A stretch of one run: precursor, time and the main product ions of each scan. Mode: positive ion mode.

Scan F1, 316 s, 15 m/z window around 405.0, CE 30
mass, Height
55.055, 50.4
57.071, 75.4
83.086, 49.5
93.037, 61.9
93.070, 46.8
95.086, 100.0
101.060, 46.0
109.101, 81.3
123.117, 40.8
129.018, 49.4
149.024, 44.6
191.118, 42.7
383.295, 55.2
401.307, 44.2

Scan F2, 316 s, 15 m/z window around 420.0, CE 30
mass, Height
57.071, 58.4
69.070, 16.0
71.086, 100.0
80.948, 12.8
81.070, 14.1
83.086, 13.3
85.102, 50.9
93.037, 22.2
95.086, 14.8
109.101, 13.5
119.086, 71.2
123.117, 12.5
127.148, 15.5
149.023, 94.7

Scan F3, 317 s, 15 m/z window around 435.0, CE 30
mass, Height
57.071, 83.3
69.071, 52.9
81.070, 33.2
89.060, 63.0
90.977, 88.9
95.086, 48.4
98.984, 44.2
99.044, 35.1
109.102, 52.9
121.101, 38.4
123.081, 33.9
158.964, 100.0
226.952, 40.4
381.164, 39.6

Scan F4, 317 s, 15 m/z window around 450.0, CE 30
mass, Height
57.071, 13.5
69.071, 12.4
80.948, 11.2
93.037, 14.8
95.086, 15.0
149.023, 25.0
271.059, 100.0
272.063, 18.6
428.134, 29.7
429.136, 11.1
443.234, 32.1
444.233, 10.5
445.158, 24.0
447.091, 20.1

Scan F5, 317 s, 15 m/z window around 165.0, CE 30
mass, Height
72.938, 47.6
81.070, 55.8
84.960, 42.1
89.071, 55.2
90.948, 77.6
95.049, 44.9
104.964, 84.2
107.086, 42.2
109.065, 75.4
122.974, 81.2
123.081, 56.3
132.959, 100.0
163.039, 90.7
163.112, 47.1

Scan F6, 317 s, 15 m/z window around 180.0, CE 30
mass, Height
51.941, 40.6
81.070, 42.7
95.086, 50.0
105.034, 59.3
119.951, 38.1
121.101, 42.3
123.080, 45.7
132.959, 61.0
149.023, 56.6
150.951, 54.3
152.966, 36.2
159.013, 55.6
163.977, 45.8
179.034, 100.0

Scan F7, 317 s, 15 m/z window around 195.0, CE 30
mass, Height
55.055, 37.9
57.071, 48.3
69.071, 100.0
74.097, 74.5
81.070, 53.4
83.086, 38.9
89.060, 38.6
95.049, 38.2
95.086, 55.9
107.086, 37.5
111.117, 63.7
135.044, 42.4
139.112, 36.7
194.117, 77.0

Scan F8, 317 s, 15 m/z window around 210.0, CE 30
mass, Height
57.071, 73.1
69.071, 41.9
81.070, 47.4
93.070, 38.2
95.050, 52.0
95.086, 61.1
107.086, 35.4
109.101, 40.3
121.101, 44.9
141.000, 92.0
149.023, 100.0
158.027, 51.8
202.964, 45.2
209.153, 37.9

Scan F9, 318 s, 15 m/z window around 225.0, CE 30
mass, Height
57.071, 36.6
58.066, 28.4
69.071, 29.2
81.070, 30.6
90.977, 26.7
93.070, 58.6
95.050, 38.3
95.086, 30.9
121.065, 26.8
141.000, 34.3
165.055, 45.3
222.113, 32.4
224.128, 100.0
225.043, 66.5

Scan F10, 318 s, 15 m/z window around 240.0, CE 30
mass, Height
57.071, 38.0
58.066, 100.0
67.055, 18.5
69.071, 18.8
81.070, 41.4
83.086, 15.8
95.086, 27.2
109.101, 18.3
123.117, 33.7
226.894, 28.7
235.169, 31.5
237.079, 23.4
237.147, 15.4
239.070, 32.7

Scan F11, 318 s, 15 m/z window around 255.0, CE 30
mass, Height
51.941, 34.1
57.071, 88.7
67.055, 45.3
69.071, 46.0
71.086, 34.3
81.070, 59.6
83.086, 41.2
93.037, 44.8
95.086, 61.9
98.985, 40.3
109.101, 53.1
209.117, 45.5
218.868, 34.0
255.065, 100.0

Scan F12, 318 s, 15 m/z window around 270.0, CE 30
mass, Height
51.941, 29.3
55.055, 33.9
57.071, 100.0
67.055, 35.6
69.071, 55.2
71.086, 61.2
81.070, 75.3
83.086, 55.2
88.076, 39.3
93.037, 42.5
95.086, 85.1
107.085, 31.9
109.101, 67.2
218.868, 81.5

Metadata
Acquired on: Thermo Q Exactive Orbitrap
Study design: Affinity purification of His-tagged E. coli essential enzymes and transcription factors overexpressed in E. coli, followed by LC-MS of co-purified endogenous small molecule ligands. Each bait protein was pulled down from cells grown in terrific broth, with standard mixes run for compound identification.
Material: small molecule standard mixes
Run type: standard
Method: positive ion mode, C18 reversed phase
Sample: pulldowngroup: standards; sample source: standards (STD)
Title: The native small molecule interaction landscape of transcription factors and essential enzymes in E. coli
